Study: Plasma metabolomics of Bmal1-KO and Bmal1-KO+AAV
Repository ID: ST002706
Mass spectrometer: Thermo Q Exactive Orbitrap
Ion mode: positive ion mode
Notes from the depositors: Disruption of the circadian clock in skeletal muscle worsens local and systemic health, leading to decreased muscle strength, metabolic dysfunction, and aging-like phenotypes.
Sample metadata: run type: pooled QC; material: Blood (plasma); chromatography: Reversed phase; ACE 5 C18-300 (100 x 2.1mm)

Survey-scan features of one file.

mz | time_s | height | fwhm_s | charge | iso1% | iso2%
725.528 | 1019 | 3.9e4 | 4 | - | - | -
856.579 | 1020 | 4.2e4 | 25 | - | - | -
83.081 | 1020 | 4.1e4 | 4 | - | - | -
627.533 | 1020 | 1.2e5 | 11 | - | - | -
191.142 | 1020 | 5.5e4 | 3 | - | - | -
149.094 | 1021 | 3.4e5 | 3 | - | - | -
181.108 | 1021 | 3.3e5 | 2 | - | - | -
141.065 | 1021 | 2.5e5 | 2 | - | - | -
154.097 | 1021 | 2.4e5 | 2 | - | - | -
176.105 | 1021 | 2.1e5 | 2 | - | - | -
166.097 | 1021 | 2.1e5 | 3 | - | - | -
138.102 | 1021 | 1.9e5 | 1 | - | - | -
157.085 | 1021 | 1.5e5 | 2 | - | - | -
74.048 | 1021 | 1.3e5 | 2 | - | - | -
162.090 | 1021 | 1.2e5 | 2 | - | - | -
118.050 | 1021 | 1.1e5 | 2 | - | - | -
148.087 | 1021 | 8.0e4 | 2 | - | - | -
129.065 | 1021 | 6.5e4 | 2 | - | - | -
71.061 | 1021 | 6.3e4 | 1 | - | - | -
133.060 | 1021 | 6.0e4 | 1 | - | - | -
160.074 | 1021 | 5.8e4 | 1 | - | - | -
223.096 | 1021 | 5.7e4 | 1 | - | - | -
87.056 | 1021 | 5.4e4 | 1 | - | - | -
74.060 | 1021 | 1.5e5 | 3 | - | - | -
110.071 | 1021 | 1.2e5 | 33 | - | - | -
108.068 | 1021 | 1.1e5 | 2 | - | - | -
116.058 | 1021 | 7.3e4 | 1 | - | - | -
168.095 | 1021 | 3.9e4 | 3 | - | - | -
152.081 | 1021 | 1.4e5 | 2 | - | - | -
73.040 | 1021 | 4.9e4 | 1 | - | - | -
157.079 | 1021 | 4.8e4 | 2 | - | - | -
280.161 | 1021 | 4.7e4 | 2 | - | - | -
198.106 | 1021 | 1.8e5 | 3 | - | - | -
164.094 | 1021 | 4.5e4 | 2 | - | - | -
165.076 | 1022 | 3.7e5 | 2 | - | - | -
123.115 | 1022 | 3.0e5 | 2 | - | - | -
94.053 | 1022 | 2.7e5 | 3 | - | - | -
127.050 | 1022 | 2.7e5 | 3 | - | - | -
204.137 | 1022 | 1.6e5 | 3 | - | - | -
203.111 | 1022 | 1.2e5 | 2 | - | - | -
152.045 | 1022 | 9.3e4 | 2 | - | - | -
79.029 | 1022 | 7.6e4 | 3 | - | - | -
86.060 | 1022 | 6.9e4 | 18 | - | - | -
154.060 | 1022 | 2.7e5 | 3 | - | - | -
220.118 | 1022 | 2.6e5 | 3 | - | - | -
243.134 | 1022 | 1.2e5 | 1 | - | - | -
150.085 | 1022 | 9.3e4 | 2 | - | - | -
153.077 | 1022 | 8.0e4 | 3 | - | - | -
150.102 | 1022 | 6.6e4 | 3 | - | - | -
166.061 | 1022 | 6.4e4 | 2 | - | - | -
218.110 | 1022 | 5.7e4 | 3 | - | - | -
150.090 | 1022 | 5.4e4 | 2 | - | - | -
97.040 | 1022 | 1.7e5 | 5 | - | - | -
86.037 | 1022 | 6.0e4 | 3 | - | - | -
180.089 | 1022 | 8.1e4 | 3 | - | - | -
101.035 | 1022 | 6.8e4 | 3 | - | - | -
111.066 | 1023 | 8.6e4 | 3 | - | - | -
127.069 | 1023 | 5.7e4 | 3 | - | - | -
131.045 | 1023 | 4.7e4 | 3 | - | - | -
169.084 | 1023 | 2.1e5 | 5 | - | - | -
138.097 | 1023 | 4.8e4 | 5 | - | - | -
71.086 | 1023 | 4.4e4 | 3 | - | - | -
116.107 | 1023 | 3.6e4 | 2 | - | - | -
136.124 | 1024 | 6.9e4 | 3 | - | - | -
118.065 | 1024 | 3.5e4 | 3 | - | - | -
162.084 | 1024 | 5.3e4 | 3 | - | - | -
120.093 | 1024 | 3.9e4 | 2 | - | - | -
85.065 | 1024 | 1.1e5 | 2 | - | - | -
95.024 | 1025 | 4.7e4 | 2 | - | - | -
113.096 | 1025 | 2.2e5 | 3 | - | - | -
93.070 | 1027 | 7.1e4 | 6 | - | - | -
84.056 | 1029 | 1.8e5 | 2 | - | - | -
73.047 | 1033 | 4.2e4 | 7 | - | - | -
75.026 | 1034 | 4.0e4 | 4 | - | - | -
73.047 | 1040 | 5.3e4 | 11 | - | - | -
